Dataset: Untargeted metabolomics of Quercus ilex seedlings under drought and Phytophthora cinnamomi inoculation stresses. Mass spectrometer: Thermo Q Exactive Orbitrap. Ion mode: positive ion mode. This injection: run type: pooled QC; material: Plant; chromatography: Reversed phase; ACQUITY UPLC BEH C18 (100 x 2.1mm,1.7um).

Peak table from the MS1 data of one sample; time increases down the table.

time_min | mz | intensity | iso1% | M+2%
6.51 | 427.1932 | 3.8e6 | 22 | -
6.51 | 155.1427 | 2.7e6 | 12 | -
6.52 | 203.1792 | 4.2e6 | 16 | -
6.53 | 133.0343 | 8.2e6 | - | -
6.53 | 519.2193 | 3.9e6 | 26 | -
6.53 | 555.2767 | 3.6e6 | 28 | -
6.53 | 239.2001 | 2.2e6 | 16 | -
6.53 | 613.2459 | 1.9e6 | 30 | -
6.53 | 221.1896 | 1.7e6 | - | -
6.53 | 571.2351 | 1.5e6 | 28 | -
6.53 | 377.2891 | 1.3e6 | - | -
6.53 | 134.9962 | 5.2e6 | - | -
6.54 | 509.1985 | 1.4e6 | 25 | -
6.55 | 207.1376 | 6.0e6 | 15 | -
6.55 | 455.1894 | 5.3e6 | 23 | -
6.55 | 401.2867 | 4.5e6 | 22 | -
6.55 | 335.1330 | 3.8e6 | 14 | -
6.55 | 229.1195 | 2.9e6 | 13 | -
6.55 | 256.0775 | 2.3e6 | 28 | -
6.55 | 511.1570 | 1.6e6 | 26 | -
6.55 | 191.0910 | 1.4e6 | - | -
6.55 | 441.2087 | 1.4e6 | 22 | -
6.55 | 459.2194 | 1.3e6 | - | -
6.55 | 490.2274 | 1.2e7 | 26 | 4
6.55 | 145.0856 | 3.6e6 | - | -
6.55 | 531.2193 | 2.9e6 | 31 | -
6.55 | 349.1486 | 2.7e6 | 16 | -
6.55 | 609.2296 | 2.3e6 | 36 | -
6.55 | 130.9873 | 1.7e6 | - | -
6.56 | 576.4085 | 3.2e6 | 33 | -
6.56 | 247.1300 | 2.5e6 | 15 | -
6.56 | 467.2482 | 2.4e6 | 30 | -
6.56 | 526.2637 | 1.6e6 | 26 | -
6.56 | 554.4266 | 1.3e6 | 34 | -
6.56 | 147.0437 | 3.2e6 | - | -
6.56 | 254.2110 | 2.3e6 | - | -
6.56 | 333.1902 | 2.0e6 | 19 | -
6.56 | 133.1009 | 1.9e6 | - | -
6.56 | 350.2166 | 1.3e6 | - | -
6.57 | 201.1482 | 8.9e6 | 12 | -
6.57 | 151.1114 | 6.9e6 | 13 | -
6.57 | 271.0848 | 3.0e6 | 10 | -
6.57 | 125.0958 | 2.3e6 | - | -
6.57 | 439.2818 | 2.2e6 | 27 | -
6.57 | 417.2983 | 1.9e6 | 28 | -
6.57 | 187.1324 | 1.8e6 | - | -
6.57 | 309.0963 | 1.3e6 | - | -
6.57 | 165.1271 | 7.6e6 | 13 | -
6.57 | 109.0646 | 2.2e6 | - | -
6.57 | 183.1376 | 2.1e6 | - | -
6.57 | 325.1314 | 1.3e6 | - | -
6.58 | 401.1578 | 1.3e6 | - | -
6.58 | 423.2558 | 5.5e6 | 75 | -
6.58 | 427.7568 | 2.0e6 | 43 | -
6.58 | 361.2940 | 1.6e6 | - | -
6.58 | 830.5498 | 1.6e6 | 49 | -
6.59 | 439.2685 | 4.4e6 | 50 | -
6.59 | 90.5059 | 3.9e6 | - | -
6.59 | 90.5076 | 3.6e6 | - | -
6.59 | 88.0635 | 3.5e6 | - | -
6.59 | 88.0651 | 3.1e6 | - | -
6.59 | 99.1990 | 3.0e6 | - | -
6.59 | 419.3291 | 2.4e6 | 51 | -
6.59 | 397.3244 | 1.8e6 | - | -
6.59 | 90.6173 | 1.6e6 | - | -
6.59 | 90.6191 | 1.6e6 | - | -
6.59 | 88.1766 | 1.5e6 | - | -
6.59 | 88.1749 | 1.4e6 | - | -
6.59 | 424.7606 | 5.7e6 | 46 | -
6.59 | 811.5678 | 2.3e6 | 97 | -
6.59 | 575.4315 | 1.7e6 | 83 | -
6.60 | 134.9961 | 3.3e6 | - | -
6.60 | 837.6522 | 2.2e6 | 51 | 18
6.60 | 387.7949 | 1.5e6 | 53 | -
6.60 | 809.6209 | 5.1e6 | 45 | -
6.61 | 523.2740 | 3.9e6 | 25 | -
6.61 | 509.8850 | 2.2e6 | 53 | -
6.61 | 193.1196 | 7.0e6 | 11 | -
6.62 | 545.2559 | 4.6e6 | 27 | -
6.63 | 247.1300 | 4.5e6 | 14 | -
6.63 | 225.1481 | 3.3e6 | 17 | -
6.63 | 242.1746 | 1.3e6 | - | -
6.64 | 389.1589 | 1.8e6 | 22 | -
6.64 | 359.1482 | 3.0e6 | 23 | -
6.64 | 395.7929 | 2.2e6 | 48 | -
6.64 | 491.3195 | 1.7e6 | 27 | -
6.64 | 361.1639 | 1.6e6 | 23 | -
6.64 | 501.2298 | 1.5e6 | 26 | -
6.64 | 844.5866 | 1.3e6 | 59 | -
6.65 | 179.1426 | 5.6e6 | 13 | -
6.65 | 193.0856 | 2.8e6 | 13 | -
6.65 | 609.2296 | 2.6e6 | 36 | -
6.65 | 171.1376 | 2.2e6 | 13 | -
6.65 | 333.1902 | 2.1e6 | 17 | -
6.65 | 350.2167 | 1.6e6 | - | -
6.65 | 249.1457 | 8.4e6 | 13 | -
6.65 | 137.1322 | 3.1e6 | 13 | -
6.65 | 529.1668 | 1.4e6 | 27 | -
6.66 | 611.2453 | 5.1e6 | 34 | 10
6.66 | 487.2140 | 4.8e6 | 24 | -
